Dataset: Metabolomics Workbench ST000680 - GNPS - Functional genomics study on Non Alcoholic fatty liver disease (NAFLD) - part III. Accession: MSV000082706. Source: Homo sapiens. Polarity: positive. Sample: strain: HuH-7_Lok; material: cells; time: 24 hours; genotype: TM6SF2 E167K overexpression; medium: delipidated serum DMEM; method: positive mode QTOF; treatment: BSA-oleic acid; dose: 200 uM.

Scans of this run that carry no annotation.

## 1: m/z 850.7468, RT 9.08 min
339.2864 2
533.4550 8
535.4753 4
547.4720 4
549.4876 5
550.4546 2
551.4442 16
559.4763 3
561.4858 10
563.5013 21
573.4888 7
575.5040 32
577.5175 8
579.4670 7
591.4963 2
591.5315 2
605.5201 2
815.7050 32
832.7359 2
833.6937 2
833.7251 3
850.7407 100

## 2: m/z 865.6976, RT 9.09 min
547.4708 10
548.4754 17
549.4905 2
550.4905 3
565.4752 1
566.4832 1
573.4925 1
574.4861 2
575.5031 16
576.5060 32
577.5070 1
578.5223 1
583.4344 1
594.5117 1
601.5120 1
602.5236 2
603.5354 2
604.5346 4
812.7204 1
830.7319 24
848.7374 8
865.6929 100

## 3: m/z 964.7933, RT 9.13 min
301.1377 2
339.2885 2
601.5181 6
603.5342 2
617.5087 1
619.5296 1
647.4910 3
649.5083 2
665.5093 1
677.5463 2
685.4326 12
686.4353 28
686.6391 15
845.6366 1
882.7184 1
896.7561 1
911.7442 2
929.7554 31
946.7861 1
947.7313 2
947.7751 1
964.7802 100

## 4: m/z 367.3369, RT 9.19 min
88.1131 100
89.1161 36
322.3067 6
367.3333 26

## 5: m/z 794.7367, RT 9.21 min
88.1133 75
132.1375 100
309.2822 10
495.4579 12
507.4380 13
523.4273 10
524.4449 10
538.4506 8
542.5002 31
549.4781 8
563.5053 8
577.4880 11
577.5176 30
653.5198 13
653.5534 45
696.5863 19
699.2795 9
734.5474 36
758.6303 18
777.5353 9
777.6141 9
777.6751 28

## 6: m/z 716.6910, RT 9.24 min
59.0628 14
575.5023 2
601.5356 1
680.6182 3
680.6390 1
699.4419 1
699.5875 2
699.6197 1
716.6887 100

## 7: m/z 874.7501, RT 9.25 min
184.0722 2
339.2907 1
551.4665 3
563.4974 1
573.4868 2
574.4846 2
575.4823 16
577.4761 2
577.5071 3
587.4980 2
589.4791 1
589.5024 1
589.5272 1
591.5309 1
601.5172 3
603.5280 8
605.5236 2
787.6072 2
839.6978 3
856.7549 2
857.7426 11
874.7501 100

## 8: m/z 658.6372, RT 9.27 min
360.3513 13
640.6273 100
658.6373 20

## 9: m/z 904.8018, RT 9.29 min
59.0633 10
339.2838 3
561.4987 3
563.4981 3
573.4827 2
575.5020 5
587.5012 45
589.5169 13
601.5194 15
603.5353 21
604.5364 10
605.5432 19
615.5359 6
771.6600 2
851.7440 5
868.6990 3
869.7542 100
886.7792 2
887.7768 6

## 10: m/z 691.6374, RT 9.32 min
301.1410 31
383.3302 3
409.3802 3
413.2659 100

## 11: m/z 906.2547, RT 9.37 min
59.0638 1
207.0312 1
221.0857 3
281.0495 4
295.1053 1
341.0182 5
355.0698 11
369.1229 1
400.9930 1
415.0338 1
429.0884 16
503.1064 2
588.5117 2
589.5145 3
603.5317 3
604.5361 2
605.5504 1
870.7692 5
871.7606 2
889.2274 1
889.7801 1
906.2565 100

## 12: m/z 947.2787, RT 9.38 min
59.0625 3
601.5030 1
601.5309 1
603.5359 1
889.7263 1
911.8253 1
944.7199 1
947.2791 100

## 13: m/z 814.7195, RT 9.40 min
184.0745 39
468.4130 10
491.4096 8
517.4200 12
519.4550 7
532.4736 85
534.4907 100
543.4399 23
544.4303 7
545.4459 34
547.4751 9
560.5070 7
562.5316 7
571.4728 7
572.5039 7
573.4832 24
574.4762 8
599.4972 7
629.5459 27
732.6594 7
797.6193 8
797.6724 21

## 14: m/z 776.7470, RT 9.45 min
284.2940 3
477.3909 5
479.4090 6
491.4051 2
493.4257 2
494.4912 16
505.4224 9
507.4410 4
512.5005 5
519.4358 4
520.5054 2
522.5222 23
533.4581 5
535.4684 2
538.5181 2
540.5330 7
547.4754 3
561.4869 3
573.4813 2
758.7282 17
759.6404 2
776.7443 100

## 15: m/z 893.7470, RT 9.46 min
339.2892 3
575.5033 47
576.5055 85
577.5139 6
578.5200 12
593.5047 5
594.5099 6
601.5164 6
602.5206 11
603.5336 48
604.5369 100
606.5462 2
840.7459 4
858.7610 69
876.7705 23

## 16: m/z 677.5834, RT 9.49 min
135.1152 2
191.1770 4
205.1907 3
217.1919 1
243.1725 2
267.2158 3
361.3488 2
362.3717 8
377.3175 6
377.3297 6
395.3283 7
395.3394 3
567.4738 2
579.5344 16
641.6064 2
642.6356 38
642.6797 6
659.5540 5
660.5439 6
660.5675 2
660.6746 3
677.5838 100

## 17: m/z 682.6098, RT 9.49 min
149.1299 3
161.1300 5
297.2614 4
355.3265 4
365.3183 18
369.3505 15
383.3298 62
440.2214 3
496.2650 4
496.2835 5
497.2751 12
552.3282 8
553.3226 5
553.3417 9
608.3998 7
609.3947 23
647.5693 3
664.4547 3
664.6924 5
665.4568 100
665.5884 14
682.6191 64

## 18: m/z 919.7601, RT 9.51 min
339.2892 2
576.5011 4
601.5168 21
602.5200 42
603.5320 14
604.5368 25
619.5240 4
620.5296 8
629.5483 2
630.5501 5
866.7692 9
883.7697 2
884.7758 100
901.7932 3
902.7865 4

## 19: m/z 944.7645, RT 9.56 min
339.2881 2
575.5007 6
601.5156 8
603.5319 17
627.5313 21
629.5441 8
645.5302 3
655.5643 6
891.7772 6
909.7875 100
927.7961 6

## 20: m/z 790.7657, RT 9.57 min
237.2190 2
311.2564 2
491.4090 47
493.4248 22
508.5065 3
519.4404 100
520.4419 2
521.4537 8
545.4554 6
547.4714 83
549.4863 10
573.4874 15
575.5023 31
601.5186 6
603.5323 3
773.6620 10

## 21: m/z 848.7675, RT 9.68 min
88.1140 7
102.1288 1
184.0745 2
531.4425 1
535.4634 2
547.4700 2
549.4460 1
549.4848 15
561.5017 3
563.5033 14
575.4963 5
577.5087 4
577.5301 1
591.5325 1
603.5070 1
603.5333 3
603.5569 1
761.5889 8
831.7227 4
831.7606 1
831.7945 1
848.7630 100

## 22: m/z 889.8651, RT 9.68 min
339.2922 4
549.4843 6
550.4792 3
550.4969 5
563.4657 4
564.4771 4
575.4993 10
576.5006 11
577.5220 5
578.5211 10
589.4838 18
590.4840 35
591.5071 5
602.5089 4
603.5348 41
604.5371 100
606.5389 5
618.5065 3
629.5497 6
630.5524 25
854.7394 6
872.7336 20

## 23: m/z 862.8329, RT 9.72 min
59.0634 3
88.1121 4
313.2743 2
339.2896 4
523.4708 5
547.4779 4
549.4876 20
550.4917 2
551.4928 3
563.4686 27
575.5014 42
577.5156 36
578.5309 2
579.5329 2
589.4838 8
591.4936 11
603.5374 28
617.5182 3
845.7040 4
845.7359 3
860.0482 2
862.8236 100

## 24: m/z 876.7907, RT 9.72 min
339.2931 1
549.4731 1
559.4811 1
563.4911 1
573.4846 3
575.5026 2
576.5038 2
577.5137 29
578.5211 2
589.5068 1
591.5241 3
593.5189 2
594.4977 1
594.5193 1
603.5364 14
604.5568 1
605.5577 2
617.5488 1
619.5261 1
620.5319 2
859.7721 1
876.7859 100

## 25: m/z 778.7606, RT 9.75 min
473.3261 7
479.4075 59
481.4226 36
493.4240 31
495.4399 10
505.4199 29
507.4383 92
509.4535 75
519.4383 46
521.4551 54
522.5228 64
533.4529 52
535.4702 100
540.5318 23
547.4702 32
549.4846 46
561.4862 33
563.4991 34
575.5019 15
743.6205 26
760.7480 22
761.6527 10

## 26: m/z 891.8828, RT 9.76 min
88.1130 13
522.5231 2
545.4545 2
546.4583 3
550.4902 1
574.4894 1
576.5060 2
577.5167 5
578.5175 10
591.4975 6
592.4995 12
593.5088 2
603.5330 6
604.5363 13
618.5186 3
619.5286 1
622.4908 2
804.7747 11
809.6674 2
856.7442 1
874.7536 6
891.8782 100

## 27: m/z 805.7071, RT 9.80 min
505.4212 19
506.4256 32
507.4386 13
508.4397 27
520.4432 15
522.5219 57
523.5259 100
533.4529 26
534.4570 52
535.4697 43
536.4720 85
540.5316 22
541.5372 37
546.4569 16
547.4681 13
548.4719 28
561.4872 14
562.4872 34
574.4863 22
575.5020 10
576.5046 22
787.7675 60

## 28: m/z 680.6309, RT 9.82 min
409.3803 10
439.2035 5
495.2667 21
551.3255 24
607.3904 32
663.4512 100
680.6324 11

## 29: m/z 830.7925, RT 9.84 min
507.4406 42
522.5229 33
531.4406 50
533.4568 95
535.4691 39
540.5349 13
545.4554 34
547.4695 45
548.5392 45
559.4716 100
561.4874 78
566.5502 17
571.4693 14
573.4861 51
575.5011 32
587.5048 44
589.5193 14
599.5022 20
601.5190 18
795.6921 11
812.7834 37
813.6927 44

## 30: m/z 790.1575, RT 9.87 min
111.1164 3
184.0700 19
185.0789 7
313.2798 4
481.4197 7
491.4129 13
491.4291 5
517.4174 13
519.4382 22
521.4540 100
521.4780 20
545.4582 18
547.4528 3
547.4683 4
547.4796 22
549.4672 6
573.4803 9
575.5010 4
605.5314 24
605.5635 19
649.4926 4
649.5217 10
